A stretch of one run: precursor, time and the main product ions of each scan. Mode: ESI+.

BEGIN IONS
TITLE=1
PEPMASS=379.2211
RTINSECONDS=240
93.043 35
115.056 44
136.071 42
190.094 36
195.138 45
214.015 36
214.149 44
219.100 43
251.181 35
257.179 39
302.906 37
311.200 38
325.219 45
361.163 35
363.246 38
376.208 39
377.194 100
379.216 55
END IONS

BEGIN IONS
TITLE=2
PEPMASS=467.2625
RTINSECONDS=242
153.098 46
177.108 43
220.129 56
251.134 36
253.138 36
253.160 42
293.220 53
309.163 44
310.175 45
323.137 43
389.137 44
394.127 40
395.151 41
423.658 45
441.695 38
465.234 86
465.288 61
467.266 100
END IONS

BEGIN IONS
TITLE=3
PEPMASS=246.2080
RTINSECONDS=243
99.961 65
100.047 100
109.100 58
117.056 69
135.054 61
139.075 68
142.015 56
153.128 81
169.037 66
186.187 48
228.202 71
229.164 74
231.175 74
244.209 68
END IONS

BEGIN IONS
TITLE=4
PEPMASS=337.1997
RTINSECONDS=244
93.059 17
129.095 13
144.096 19
164.960 16
189.122 13
262.137 14
279.212 16
297.177 17
299.139 20
299.191 25
300.207 17
317.115 14
319.278 14
321.187 13
335.153 27
335.179 39
335.221 22
337.198 100
END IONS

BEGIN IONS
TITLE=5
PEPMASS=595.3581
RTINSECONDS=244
137.097 81
145.101 67
169.127 61
176.080 61
195.781 63
211.134 64
247.132 80
261.129 64
265.100 100
321.115 63
363.246 65
559.967 65
580.805 75
581.035 76
582.811 91
592.053 100
593.324 75
593.614 75
END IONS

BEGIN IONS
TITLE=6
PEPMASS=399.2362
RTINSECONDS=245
105.074 24
165.091 27
173.958 25
189.045 23
221.161 18
225.112 24
243.063 19
272.113 28
272.140 22
297.163 25
338.203 18
341.160 21
356.177 23
368.214 22
381.267 20
382.866 18
397.230 49
399.239 100
END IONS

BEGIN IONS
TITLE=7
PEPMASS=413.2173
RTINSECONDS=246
80.115 54
107.130 47
111.042 41
155.104 46
165.121 48
167.076 41
171.100 48
191.147 44
221.123 55
223.134 43
225.133 47
259.088 48
262.076 47
385.120 52
393.239 45
411.212 91
411.247 60
413.218 100
END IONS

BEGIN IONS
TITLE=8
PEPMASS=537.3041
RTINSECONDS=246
161.055 71
193.128 61
196.032 68
255.029 61
261.120 67
261.142 67
309.163 65
337.091 62
360.937 62
385.139 64
428.441 100
449.291 64
461.177 64
487.266 88
490.664 75
514.168 64
518.319 81
535.229 62
END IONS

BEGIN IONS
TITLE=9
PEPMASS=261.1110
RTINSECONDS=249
98.969 28
121.100 34
124.133 39
125.099 22
143.993 26
154.983 26
156.100 15
163.109 34
179.005 13
200.082 49
215.111 37
219.173 34
220.936 28
221.090 41
255.070 35
259.094 26
259.199 45
261.112 100
END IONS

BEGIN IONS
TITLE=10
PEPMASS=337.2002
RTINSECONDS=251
88.916 11
100.097 11
115.056 12
128.982 12
135.081 12
140.917 13
149.098 10
149.123 12
239.117 13
249.060 10
271.172 10
275.125 11
279.168 11
291.128 13
318.166 13
335.174 17
335.217 20
337.199 100
END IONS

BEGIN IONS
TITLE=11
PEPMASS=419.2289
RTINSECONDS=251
111.082 21
120.085 26
165.052 20
187.238 22
189.121 25
195.130 28
213.115 54
227.124 46
229.138 23
231.121 46
233.157 23
238.065 20
245.138 100
257.824 22
286.131 22
304.033 25
401.215 59
417.221 34
END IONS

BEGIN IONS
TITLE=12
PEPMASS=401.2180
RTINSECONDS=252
95.082 38
113.071 39
123.078 34
123.122 38
138.101 38
163.041 38
189.168 38
212.070 34
214.123 45
231.176 38
238.093 49
316.142 41
345.023 38
365.203 37
383.217 40
384.191 34
399.202 33
401.219 100
END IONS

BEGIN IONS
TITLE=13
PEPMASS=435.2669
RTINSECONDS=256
93.082 20
128.073 27
177.098 22
208.088 23
218.055 21
222.824 21
227.183 23
235.205 26
271.122 20
289.155 28
301.184 32
336.203 23
359.176 23
366.173 26
414.208 28
417.296 22
433.207 71
435.266 100
END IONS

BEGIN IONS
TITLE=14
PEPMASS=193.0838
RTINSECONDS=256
103.053 25
118.036 100
124.088 50
125.958 47
130.008 39
135.055 49
146.030 47
149.186 34
161.065 42
177.135 32
191.007 40
END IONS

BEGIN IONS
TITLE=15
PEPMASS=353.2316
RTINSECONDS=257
109.100 14
123.871 12
125.070 14
165.088 13
167.145 12
183.148 13
227.183 12
261.113 9
290.151 11
293.166 15
297.187 9
306.199 10
324.140 14
330.173 9
347.211 12
351.176 14
351.219 17
353.232 100
END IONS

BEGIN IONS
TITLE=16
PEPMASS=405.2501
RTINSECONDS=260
171.103 23
217.142 23
228.130 22
229.145 22
245.138 32
246.147 23
254.089 23
283.903 23
292.073 23
323.198 24
329.197 25
338.309 31
358.132 26
370.231 39
387.145 23
387.238 100
389.233 41
403.213 28
END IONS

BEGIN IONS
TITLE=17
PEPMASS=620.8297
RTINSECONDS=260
97.067 71
120.082 92
124.049 80
129.104 73
147.049 68
208.789 76
231.097 76
283.095 90
477.239 73
517.177 78
523.282 75
535.274 88
536.214 75
610.304 86
616.322 98
616.836 73
618.656 71
620.831 100
END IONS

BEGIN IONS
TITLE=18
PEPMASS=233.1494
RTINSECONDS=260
105.067 61
145.108 58
169.811 81
202.992 45
231.099 88
233.147 100
END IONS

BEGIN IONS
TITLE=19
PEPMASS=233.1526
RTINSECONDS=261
149.132 13
152.943 15
169.032 13
175.080 13
186.120 12
191.932 16
192.147 17
199.131 16
201.133 12
203.086 19
209.097 15
215.106 13
215.138 12
221.084 12
224.999 11
229.122 19
231.132 19
233.152 100
END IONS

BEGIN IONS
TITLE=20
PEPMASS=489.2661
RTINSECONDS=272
91.061 65
141.096 42
163.046 50
177.058 52
183.016 41
233.116 53
240.084 53
275.135 50
301.170 44
309.156 50
350.184 45
367.026 45
413.151 44
455.270 60
469.242 55
471.259 100
475.167 43
487.186 47
END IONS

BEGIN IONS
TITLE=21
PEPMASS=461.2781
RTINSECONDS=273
143.106 45
152.066 37
161.105 39
184.109 57
241.109 31
247.082 46
251.178 37
274.255 33
293.224 37
293.282 42
309.111 52
318.166 33
321.250 36
403.268 34
419.250 34
427.247 40
459.240 37
461.274 100
END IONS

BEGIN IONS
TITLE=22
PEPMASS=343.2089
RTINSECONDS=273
108.107 3
138.034 3
147.114 29
185.082 20
201.156 32
214.088 25
218.091 22
238.225 16
269.169 11
274.696 20
312.152 21
328.248 19
341.204 17
341.265 39
343.209 100
END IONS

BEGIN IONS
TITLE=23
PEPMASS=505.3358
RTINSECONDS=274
95.084 71
147.042 91
176.111 71
177.957 100
251.153 91
257.108 71
281.179 84
293.881 73
299.118 71
303.169 73
398.076 78
447.297 76
471.244 82
476.291 76
477.734 76
477.852 76
487.247 78
488.324 78
END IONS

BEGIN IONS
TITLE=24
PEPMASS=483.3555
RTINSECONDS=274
117.097 39
138.147 100
175.117 31
175.135 34
185.003 32
207.136 33
212.083 39
226.101 32
331.189 34
365.209 46
367.259 36
417.263 33
421.163 34
444.162 39
446.342 42
480.946 39
481.203 33
481.273 58
END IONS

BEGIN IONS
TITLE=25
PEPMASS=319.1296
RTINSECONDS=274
123.130 74
128.026 71
142.091 68
157.086 100
164.886 79
175.104 52
189.058 60
191.045 79
201.009 50
201.158 77
219.017 74
230.078 68
246.138 94
250.179 61
259.908 56
261.033 89
316.283 71
317.163 64
END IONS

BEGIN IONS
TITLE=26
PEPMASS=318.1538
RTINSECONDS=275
113.062 46
120.084 42
139.077 67
139.992 46
188.205 37
191.043 100
200.051 30
203.185 48
205.992 56
209.791 48
220.017 44
233.049 39
261.028 48
263.194 36
276.103 53
277.228 29
310.234 37
316.148 35
END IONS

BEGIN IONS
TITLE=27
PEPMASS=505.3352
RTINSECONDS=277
123.100 24
125.062 22
201.145 30
236.070 31
250.180 32
320.281 26
335.183 26
355.223 23
372.158 34
415.197 24
453.337 23
461.249 23
468.303 28
472.241 30
488.193 25
489.298 47
503.211 27
505.337 100
END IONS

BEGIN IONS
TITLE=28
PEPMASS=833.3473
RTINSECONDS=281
209.036 49
236.232 37
295.792 39
326.153 45
347.170 39
399.141 46
435.277 41
471.275 39
615.299 45
631.184 42
646.567 41
689.331 100
711.991 39
741.353 46
788.488 47
829.469 42
830.960 58
833.349 69
END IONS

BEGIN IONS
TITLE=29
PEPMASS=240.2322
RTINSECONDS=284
121.100 11
123.088 11
127.902 6
137.052 9
139.075 6
139.111 10
165.157 5
174.914 8
183.099 9
183.177 9
187.139 6
201.187 8
215.138 12
223.148 7
224.133 7
232.169 8
238.154 6
240.232 100
END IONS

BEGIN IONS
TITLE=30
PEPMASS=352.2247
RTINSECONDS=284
111.079 54
116.957 54
156.077 51
165.029 56
167.107 59
173.131 54
185.090 49
237.141 50
242.188 56
294.018 56
309.121 65
312.218 59
318.098 78
324.989 49
335.193 57
343.217 59
350.223 50
350.288 100
END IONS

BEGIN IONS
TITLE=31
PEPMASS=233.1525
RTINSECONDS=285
162.104 28
187.020 24
191.126 87
191.171 6
200.131 32
209.142 38
231.133 52
233.151 100
END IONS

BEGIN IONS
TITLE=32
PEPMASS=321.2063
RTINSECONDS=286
137.054 75
154.807 66
155.111 62
166.082 56
183.070 65
203.173 49
206.054 55
215.771 69
248.771 77
262.205 75
278.217 51
279.217 54
287.202 42
291.169 79
303.232 75
304.672 55
319.142 51
319.186 100
END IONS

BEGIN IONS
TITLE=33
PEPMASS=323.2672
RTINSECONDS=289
93.045 27
94.031 32
163.153 26
189.042 22
208.786 26
218.170 22
219.070 21
223.130 20
232.236 23
259.164 26
262.211 26
263.214 28
264.231 23
265.139 20
297.932 20
307.198 34
321.206 71
323.264 100
END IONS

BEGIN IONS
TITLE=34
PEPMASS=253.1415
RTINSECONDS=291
106.925 2
153.127 42
166.133 5
197.097 24
197.117 16
215.117 15
251.083 13
251.165 13
253.140 100
END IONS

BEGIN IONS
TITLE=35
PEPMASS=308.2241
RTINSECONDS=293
93.072 21
111.117 26
112.992 25
139.040 28
141.061 25
175.117 36
197.774 30
205.127 30
206.126 31
242.201 25
247.229 28
249.182 30
275.194 24
278.702 26
279.154 28
289.183 24
306.214 25
308.220 100
END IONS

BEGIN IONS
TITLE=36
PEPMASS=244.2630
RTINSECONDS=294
95.076 31
111.075 72
113.100 42
116.120 61
122.113 7
125.093 49
130.056 61
143.900 44
161.963 50
162.054 46
193.873 21
207.053 53
219.177 62
244.264 100
END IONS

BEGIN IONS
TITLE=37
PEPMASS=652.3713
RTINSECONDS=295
123.055 52
201.015 52
213.117 58
244.265 53
337.223 74
338.261 71
339.264 52
373.176 52
463.247 55
468.725 52
586.344 68
586.821 53
603.196 60
645.364 59
648.979 78
650.372 74
650.862 66
652.367 100
END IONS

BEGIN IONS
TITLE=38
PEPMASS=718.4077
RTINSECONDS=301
116.083 15
147.076 18
160.888 19
171.140 24
294.243 18
298.165 18
373.183 17
397.255 17
433.257 21
523.355 15
560.315 15
690.137 20
707.418 27
707.902 27
708.421 17
715.390 16
715.872 16
718.401 100
END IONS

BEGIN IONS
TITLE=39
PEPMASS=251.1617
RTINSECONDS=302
142.906 21
144.088 31
151.115 26
161.130 34
162.135 30
189.009 21
189.116 26
207.167 24
209.117 33
209.927 22
211.137 29
222.002 25
229.098 31
233.113 23
236.235 25
249.110 18
249.189 16
251.160 100
END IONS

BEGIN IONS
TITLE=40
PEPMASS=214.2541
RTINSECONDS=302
115.056 66
150.938 61
161.070 64
174.977 59
175.080 80
180.098 100
191.089 71
193.814 10
212.173 78
END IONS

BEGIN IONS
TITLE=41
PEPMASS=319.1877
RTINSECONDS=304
193.158 22
202.986 29
204.108 19
261.135 18
271.155 16
281.273 26
300.190 26
300.293 17
302.204 25
303.319 20
310.336 6
317.179 18
317.250 19
317.286 19
319.190 100
END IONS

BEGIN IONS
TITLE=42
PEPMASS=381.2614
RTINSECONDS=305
139.016 30
153.125 26
155.035 23
178.930 17
203.071 22
251.055 23
271.155 26
311.198 47
322.004 24
363.094 22
365.240 29
365.294 25
378.318 17
379.216 22
379.222 37
379.237 33
379.277 49
381.258 100
END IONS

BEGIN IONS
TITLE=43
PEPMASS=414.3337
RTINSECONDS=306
132.104 29
184.981 36
229.146 28
233.156 31
259.097 28
267.158 30
279.157 32
301.128 27
345.220 33
348.142 40
352.995 27
353.656 30
355.992 36
357.168 25
378.237 28
395.420 30
412.274 28
414.328 100
END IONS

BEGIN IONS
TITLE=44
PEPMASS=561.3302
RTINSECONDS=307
117.101 51
167.112 50
205.931 44
213.116 45
227.113 45
237.150 46
277.138 72
278.154 46
279.187 51
344.191 44
348.996 41
355.217 56
358.980 44
373.221 55
402.216 50
543.321 77
558.563 59
559.317 100
END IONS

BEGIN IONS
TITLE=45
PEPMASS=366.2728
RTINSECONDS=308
105.071 13
110.069 14
111.867 16
134.095 15
147.001 20
156.083 17
186.995 14
191.108 17
203.099 16
229.191 16
254.041 16
275.188 18
325.132 15
331.063 14
348.246 33
349.263 20
357.676 16
366.272 100
END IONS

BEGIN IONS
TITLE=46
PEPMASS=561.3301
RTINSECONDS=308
162.051 63
192.078 76
211.044 61
213.116 100
261.148 56
263.172 57
267.148 53
269.149 53
272.888 60
273.151 64
277.146 65
352.104 57
367.217 65
371.202 59
373.233 57
399.213 72
401.231 57
485.373 60
END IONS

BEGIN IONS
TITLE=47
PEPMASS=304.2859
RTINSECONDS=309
95.087 4
111.124 5
121.103 4
136.048 5
187.126 4
210.088 4
236.153 5
261.187 4
265.181 5
268.268 7
270.281 5
286.273 17
287.275 8
288.200 4
289.175 4
289.219 4
299.332 5
304.284 100
END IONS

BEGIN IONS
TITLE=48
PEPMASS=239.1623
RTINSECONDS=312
91.988 20
129.897 20
157.985 12
164.077 15
181.085 19
187.213 19
195.135 14
199.196 22
213.166 15
220.212 18
223.131 20
228.006 11
237.117 41
237.157 15
239.161 100
END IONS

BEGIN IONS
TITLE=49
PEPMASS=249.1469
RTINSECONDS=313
121.096 100
130.120 14
155.147 98
190.001 30
210.056 95
243.091 91
249.143 93
END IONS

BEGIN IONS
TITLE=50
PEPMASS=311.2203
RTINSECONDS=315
93.089 22
124.046 24
132.932 30
133.911 19
181.088 22
192.119 22
209.051 20
221.155 29
228.228 26
232.093 23
243.998 24
245.109 28
271.060 20
277.211 31
291.210 20
309.126 39
309.219 22
311.219 100
END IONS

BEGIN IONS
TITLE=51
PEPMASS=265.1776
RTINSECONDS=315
105.069 54
106.082 89
145.098 74
165.052 80
166.934 41
167.066 67
180.002 48
181.120 44
215.255 56
231.172 57
235.053 77
247.168 79
248.175 18
249.182 71
260.152 85
263.114 49
263.150 100
265.177 56
END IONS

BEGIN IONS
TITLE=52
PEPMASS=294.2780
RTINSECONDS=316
131.084 80
142.124 63
142.940 61
157.046 54
165.091 63
172.878 70
195.102 87
206.232 100
209.088 74
213.146 67
223.038 74
226.949 98
237.227 78
261.222 65
275.138 98
275.191 67
292.209 65
292.267 65
END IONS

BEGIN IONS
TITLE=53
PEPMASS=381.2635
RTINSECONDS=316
136.054 71
153.123 80
180.141 78
214.015 100
227.976 86
232.126 67
243.156 98
279.799 90
295.221 76
297.111 75
307.185 69
315.197 69
321.129 71
353.218 78
364.240 67
379.143 90
379.237 86
379.302 82
END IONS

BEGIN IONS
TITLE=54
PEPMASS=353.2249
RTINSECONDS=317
185.114 57
187.031 68
215.056 62
234.839 62
275.165 65
285.183 84
291.158 59
297.118 64
305.224 51
307.185 62
309.156 68
315.197 51
335.251 78
349.882 59
350.273 75
350.303 56
351.211 100
351.299 44
END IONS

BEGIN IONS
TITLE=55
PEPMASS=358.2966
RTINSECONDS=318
169.192 17
178.978 28
179.148 23
183.029 19
203.128 21
227.198 19
257.143 20
297.115 15
298.203 24
298.365 19
299.215 31
308.673 16
315.171 31
329.967 15
341.266 20
342.204 19
356.277 19
358.294 100
END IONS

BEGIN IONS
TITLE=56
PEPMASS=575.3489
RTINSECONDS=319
125.097 59
153.091 61
205.130 59
263.987 65
273.102 63
277.221 59
283.203 63
291.156 63
291.186 71
299.136 65
349.202 68
363.216 80
421.266 61
436.246 100
461.264 68
470.304 79
479.246 68
533.292 63
END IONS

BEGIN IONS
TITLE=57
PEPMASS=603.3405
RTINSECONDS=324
125.090 47
186.922 60
228.134 45
302.127 52
335.237 49
340.279 54
385.217 47
397.227 100
415.226 69
439.160 48
519.284 58
567.324 75
568.313 62
585.317 74
600.337 62
600.822 74
601.345 75
603.349 46
END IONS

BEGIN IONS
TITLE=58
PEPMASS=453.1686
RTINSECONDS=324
155.156 36
162.031 30
166.064 29
177.058 31
184.062 35
199.162 29
267.158 26
325.176 31
335.222 28
359.119 36
394.293 31
406.299 26
413.261 54
444.704 32
450.250 32
451.237 42
451.291 36
453.170 100
END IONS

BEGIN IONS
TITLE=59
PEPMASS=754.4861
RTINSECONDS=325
159.070 33
178.784 31
199.171 47
249.126 30
335.219 25
340.278 30
403.260 26
403.292 26
409.160 25
419.226 27
420.147 32
437.195 100
442.256 27
531.326 30
617.351 26
710.908 33
743.439 31
752.449 42
END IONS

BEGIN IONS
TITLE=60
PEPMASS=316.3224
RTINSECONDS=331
109.102 8
148.164 7
207.179 8
209.120 4
220.847 12
224.244 5
230.039 8
232.970 6
237.055 7
239.205 10
264.199 7
273.220 4
275.336 9
282.245 8
291.756 7
301.218 22
314.119 9
316.320 100
END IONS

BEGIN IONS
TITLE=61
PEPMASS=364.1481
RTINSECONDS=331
136.925 42
143.088 44
154.928 74
167.065 35
215.994 34
251.124 39
306.101 37
306.160 41
323.120 74
341.133 100
342.126 37
343.235 37
345.317 33
346.121 34
347.218 37
359.147 57
360.127 34
362.323 72
END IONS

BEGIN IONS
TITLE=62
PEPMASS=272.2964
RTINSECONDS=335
109.098 21
112.085 16
181.163 36
191.147 28
199.171 20
217.119 36
217.195 25
235.203 63
236.162 33
237.154 36
239.193 28
253.217 25
256.238 33
270.258 30
270.316 100
272.295 88
END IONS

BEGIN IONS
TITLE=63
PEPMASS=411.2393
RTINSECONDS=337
130.051 14
138.960 15
189.154 16
201.153 16
207.107 17
211.099 13
264.119 14
277.133 12
283.015 11
299.190 12
305.193 12
362.170 12
373.091 22
393.377 14
404.836 11
409.219 33
409.249 15
411.234 100
END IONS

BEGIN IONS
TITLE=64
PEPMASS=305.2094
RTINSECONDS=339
147.073 13
153.096 14
181.098 22
188.135 19
189.163 15
212.208 15
217.999 13
238.732 10
257.115 19
265.181 14
266.242 21
267.210 16
288.198 16
298.148 28
302.685 13
303.197 24
303.308 16
305.207 100
END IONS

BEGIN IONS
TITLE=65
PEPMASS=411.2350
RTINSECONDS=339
91.055 37
119.089 40
138.023 33
167.112 31
204.116 36
225.172 32
229.074 32
251.120 32
254.114 33
273.316 31
274.258 32
295.193 29
325.262 28
333.174 35
363.288 35
409.167 38
409.301 41
411.233 100
END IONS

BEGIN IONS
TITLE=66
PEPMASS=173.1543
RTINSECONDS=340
103.029 27
103.078 34
130.006 20
132.002 22
148.016 44
153.128 40
166.087 30
173.154 100
END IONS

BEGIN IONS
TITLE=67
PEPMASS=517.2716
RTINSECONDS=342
98.987 49
124.999 56
125.102 51
161.053 50
184.077 85
209.155 55
264.249 49
269.225 46
272.304 47
289.189 42
315.194 45
317.112 42
363.186 65
379.105 46
419.246 44
447.315 47
514.361 42
517.274 100
END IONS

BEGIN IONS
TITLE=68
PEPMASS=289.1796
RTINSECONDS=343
121.100 23
150.926 19
207.061 20
209.192 24
211.895 18
229.122 20
233.007 26
241.022 19
247.072 24
269.202 26
271.168 23
271.198 21
271.299 22
273.214 18
287.158 23
287.195 21
287.249 14
289.179 100
END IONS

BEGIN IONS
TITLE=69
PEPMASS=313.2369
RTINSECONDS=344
109.100 34
113.094 30
139.073 36
159.116 32
167.145 39
170.991 34
186.905 39
249.218 69
265.135 32
271.276 57
279.227 37
280.239 30
285.044 34
295.217 31
296.131 30
296.227 38
311.122 100
313.239 39
END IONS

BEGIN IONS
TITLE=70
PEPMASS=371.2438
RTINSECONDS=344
223.208 45
231.911 34
245.155 41
268.262 100
307.203 47
311.129 40
313.144 62
313.176 53
313.239 48
354.308 54
356.320 48
369.149 40
369.187 47
369.218 55
369.262 46
369.310 44
369.360 33
371.238 80
END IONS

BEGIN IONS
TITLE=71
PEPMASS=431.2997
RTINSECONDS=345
99.048 55
103.005 65
107.084 44
177.161 49
193.100 53
223.047 43
226.946 55
243.081 49
249.160 48
265.080 45
287.165 45
329.179 64
343.129 46
367.187 41
406.186 55
410.163 70
429.318 93
431.295 100
END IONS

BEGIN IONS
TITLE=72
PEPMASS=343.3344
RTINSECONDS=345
86.992 19
121.971 21
123.077 21
163.076 18
271.237 17
273.105 22
282.281 67
283.285 26
285.145 19
287.197 18
300.166 17
303.201 21
319.171 20
322.844 19
327.142 20
339.793 24
341.228 33
343.333 100
END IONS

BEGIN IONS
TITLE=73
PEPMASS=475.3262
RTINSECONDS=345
107.084 23
181.080 22
201.159 28
225.007 23
231.151 30
242.914 25
267.077 24
299.194 21
331.179 35
343.136 22
371.156 30
388.913 22
409.361 24
432.016 30
473.218 26
473.250 26
473.327 29
475.327 100
END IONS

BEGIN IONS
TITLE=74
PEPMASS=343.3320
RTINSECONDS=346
110.882 10
113.062 14
179.138 10
197.078 10
222.061 11
246.282 9
282.281 33
283.275 17
291.206 9
298.179 11
326.313 9
327.138 9
327.221 9
327.253 9
341.229 17
341.267 20
341.740 11
343.332 100
END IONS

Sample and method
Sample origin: Homo sapiens
Acquired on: maXis
Preparation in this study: Skin swabs extracted in 50% ethanol, analysed by LC-MS/MS on a Bruker maXis qTOF.
Time: day 5
Material: facial skin swab
Data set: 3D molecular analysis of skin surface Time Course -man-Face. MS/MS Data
